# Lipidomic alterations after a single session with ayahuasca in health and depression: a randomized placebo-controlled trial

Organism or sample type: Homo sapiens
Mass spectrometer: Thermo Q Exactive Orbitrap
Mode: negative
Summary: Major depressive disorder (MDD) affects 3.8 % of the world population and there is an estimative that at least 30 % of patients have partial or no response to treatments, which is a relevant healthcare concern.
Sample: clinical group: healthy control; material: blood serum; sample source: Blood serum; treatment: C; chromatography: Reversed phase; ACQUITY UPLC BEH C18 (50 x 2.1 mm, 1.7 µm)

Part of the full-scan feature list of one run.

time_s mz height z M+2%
638 715.3949 2.1e5 - -
638 675.3481 2.7e5 - -
638 545.2821 2.1e5 - -
638 301.0779 2.1e5 - -
639 478.9855 2.4e5 - -
639 330.9472 1.9e5 - -
640 418.9677 4.4e5 - -
640 711.3042 3.4e5 1 -
640 608.4538 3.3e5 - -
640 413.2207 2.5e5 - -
641 396.8765 3.2e5 - -
641 242.1762 2.5e5 - -
641 813.3358 2.5e5 - -
641 375.1663 2.4e5 - -
641 725.2847 4.6e5 - -
641 769.3670 3.6e5 - -
641 471.2814 2.4e5 - -
641 216.9889 2.3e5 - -
642 844.5123 4.4e5 - -
642 574.9654 4.3e5 - -
642 279.9181 3.6e5 - -
642 285.0264 3.1e5 - -
642 328.9591 2.9e5 - -
642 314.9807 2.8e5 - -
642 807.3336 2.6e5 - -
642 168.0197 2.5e5 - -
642 403.2337 2.0e5 - -
643 838.3276 4.3e5 1 -
643 643.5550 3.7e5 - -
643 670.5746 3.5e5 - -
643 140.9723 2.7e5 - -
643 183.0331 2.2e5 - -
643 598.9382 2.2e5 - -
643 358.9620 2.1e5 - -
643 351.2209 4.3e5 - -
643 705.6767 3.3e5 - -
643 301.0109 3.2e5 - -
643 612.3668 3.0e5 - -
643 228.0454 2.8e5 - -
643 257.1033 2.6e5 - -
643 561.3263 2.0e5 - -
644 873.3030 4.6e5 - -
644 334.9387 2.6e5 - -
644 201.0770 2.5e5 - -
644 405.2132 2.4e5 - -
644 483.0018 2.4e5 - -
644 416.9418 2.2e5 - -
645 474.8539 4.3e5 - -
645 373.0106 2.8e5 - -
645 661.5256 2.7e5 - -
645 341.1960 2.3e5 - -
646 516.9356 4.4e5 - -
646 875.3022 3.8e5 - -
646 897.3476 2.9e5 - -
646 328.8848 2.4e5 - -
646 195.9332 2.2e5 - -
646 653.4928 4.3e5 - -
646 874.3047 4.1e5 - -
646 287.0448 2.8e5 - -
646 305.1608 2.6e5 - -
646 203.9827 2.1e5 - -
646 639.2643 2.1e5 - -
647 448.9968 4.0e5 - -
647 549.5257 3.4e5 - -
647 654.4954 3.0e5 - -
647 224.0234 3.0e5 - -
647 290.8835 2.9e5 - -
647 531.2841 2.9e5 - -
647 361.1872 2.5e5 - -
647 371.1709 2.5e5 - -
647 172.1425 2.5e5 - -
648 440.9495 3.2e5 - -
648 156.0014 2.9e5 - -
648 500.9163 2.5e5 - -
648 418.9551 2.3e5 - -
648 385.1875 2.2e5 - -
648 621.0013 2.2e5 - -
648 429.2127 1.6e5 - -
648 276.9432 4.1e5 - -
648 217.0170 2.3e5 - -
648 141.0619 2.1e5 - -
649 749.7032 3.0e5 - -
649 298.2470 2.7e5 - -
649 216.0045 2.6e5 - -
649 150.0018 2.4e5 - -
649 168.9142 2.2e5 - -
650 820.5117 4.6e5 - -
650 844.6437 4.2e5 - -
650 416.9759 3.4e5 - -
650 456.9353 3.3e5 - -
650 313.1297 2.4e5 - -
650 360.0173 2.2e5 - -
650 301.0779 2.0e5 - -
651 141.0112 4.5e5 - -
651 300.0810 3.7e5 - -
651 842.6729 3.2e5 - -
651 647.6350 2.2e5 - -
652 629.4921 4.2e5 1 -
652 623.5738 4.0e5 - -
652 759.4037 3.8e5 - -
652 412.9505 3.6e5 - -
652 461.2398 2.6e5 - -
652 378.9851 1.9e5 - -
653 661.5261 2.8e5 - -
653 202.9971 2.7e5 - -
653 445.2578 2.6e5 - -
653 371.2077 2.5e5 - -
653 478.9858 2.3e5 - -
653 417.2499 2.2e5 - -
653 375.8944 1.8e5 - -
653 195.9331 2.5e5 - -
653 347.1713 1.8e5 - -
653 410.8883 1.8e5 - -
654 605.4630 3.2e5 - -
654 507.4783 3.0e5 - -
654 198.9756 2.6e5 - -
654 285.2707 2.6e5 - -
654 652.5895 2.5e5 - -
654 496.3137 2.5e5 - -
654 252.9787 2.5e5 - -
654 487.2905 2.4e5 - -
654 363.2027 2.1e5 - -
655 704.6212 4.5e5 - -
655 438.9673 3.4e5 - -
655 678.6046 2.9e5 - -
655 760.4048 2.6e5 - -
655 345.2284 2.3e5 - -
655 803.7504 2.1e5 - -
656 356.9750 4.2e5 - -
656 394.9776 3.8e5 - -
656 594.2784 3.2e5 - -
656 529.4624 4.6e5 1 -
656 747.7238 3.6e5 - -
656 257.0520 3.1e5 - -
656 621.0018 2.8e5 - -
656 687.5732 2.4e5 - -
656 125.0431 2.3e5 - -
656 287.1866 2.0e5 - -
656 213.0156 1.6e5 - -
657 870.7049 3.5e5 - -
657 327.2542 3.0e5 - -
657 429.2497 2.6e5 - -
657 492.9626 2.5e5 - -
657 217.0885 2.4e5 - -
657 511.3309 2.3e5 - -
657 500.9164 2.2e5 - -
657 194.9887 2.1e5 - -
658 485.3081 2.9e5 - -
658 791.7504 2.3e5 - -
658 846.6593 2.2e5 - -
658 360.0170 2.0e5 - -
658 336.9520 1.9e5 - -
658 556.8570 1.5e5 - -
658 141.0118 3.5e5 - -
658 229.1444 2.7e5 - -
658 345.1920 2.1e5 - -
659 549.3651 2.4e5 - -
659 301.0109 2.3e5 - -
659 748.7269 2.1e5 - -
660 239.1285 3.1e5 - -
660 651.2467 2.7e5 - -
660 598.9387 2.1e5 - -
660 150.0019 1.9e5 - -
661 949.8558 4.6e5 1 -
661 627.5602 4.4e5 - -
661 216.9181 2.5e5 - -
661 877.5302 2.5e5 - -
661 391.1979 2.2e5 - -
661 437.4363 4.7e5 - -
661 656.5768 4.2e5 - -
661 253.2175 2.7e5 - -
661 787.7554 2.1e5 - -
661 779.6247 1.9e5 - -
662 211.1341 3.8e5 - -
662 789.7708 3.3e5 - -
662 549.5260 2.4e5 - -
662 257.2124 2.1e5 - -
662 209.0043 1.8e5 - -
662 385.1881 1.6e5 - -
663 415.1974 3.2e5 - -
663 264.1608 2.2e5 - -
663 694.6366 4.1e5 - -
663 772.5288 3.1e5 - -
663 309.2051 2.4e5 - -
663 731.7291 2.0e5 - -
664 141.0112 3.9e5 - -
664 297.0081 3.4e5 - -
664 358.9618 3.1e5 - -
664 697.6108 2.9e5 - -
664 200.1738 2.5e5 - -
664 447.2709 2.5e5 - -
664 287.1868 2.1e5 - -
665 796.5108 2.3e5 - -
666 457.9991 3.6e5 - -
666 328.8846 2.2e5 - -
666 711.6259 4.2e5 - -
666 543.2304 2.4e5 - -
666 853.5362 2.4e5 1 -
666 141.0618 1.9e5 - -
667 740.5241 4.1e5 - -
